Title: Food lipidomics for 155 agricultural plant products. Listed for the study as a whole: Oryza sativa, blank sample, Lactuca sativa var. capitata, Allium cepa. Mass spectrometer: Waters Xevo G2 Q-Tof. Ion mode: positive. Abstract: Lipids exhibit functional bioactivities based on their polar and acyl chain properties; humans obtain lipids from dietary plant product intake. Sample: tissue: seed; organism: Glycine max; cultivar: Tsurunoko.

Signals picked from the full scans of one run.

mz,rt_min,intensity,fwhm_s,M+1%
253.219,2.48,5.8e2,1,-
237.172,2.49,5.7e2,3,-
353.342,2.49,1.3e3,6,-
260.146,2.49,9.4e2,2,-
246.174,2.49,6.8e2,1,-
171.150,2.50,1.2e3,11,-
209.115,2.50,1.1e3,2,-
550.387,2.50,9.7e2,3,-
245.142,2.50,7.8e2,3,-
272.150,2.50,7.5e2,4,-
199.169,2.50,6.5e2,4,-
157.082,2.50,5.9e2,2,-
151.095,2.50,6.6e2,4,-
293.183,2.50,5.8e2,2,-
275.257,2.50,5.5e2,2,-
380.317,2.50,1.2e3,3,-
139.050,2.50,1.0e3,12,-
146.979,2.50,8.4e2,3,-
251.166,2.50,6.9e2,1,-
336.327,2.51,9.8e2,2,-
127.077,2.51,8.5e2,3,-
311.291,2.51,8.3e2,1,-
422.298,2.51,8.3e2,2,-
213.147,2.51,7.6e2,5,-
271.155,2.51,5.9e2,2,-
139.075,2.51,1.1e3,2,-
237.150,2.51,8.1e2,4,-
209.122,2.51,6.6e2,2,-
130.160,2.51,6.0e2,12,-
169.123,2.51,5.6e2,15,-
170.128,2.52,1.9e3,11,-
188.957,2.52,1.3e3,3,-
253.143,2.52,1.2e3,4,-
185.117,2.52,7.7e2,6,-
813.537,2.52,7.0e2,3,-
379.285,2.52,1.1e3,4,-
227.197,2.52,9.2e2,3,-
318.182,2.52,6.6e2,2,-
181.085,2.52,6.4e2,2,-
269.139,2.53,9.7e2,10,-
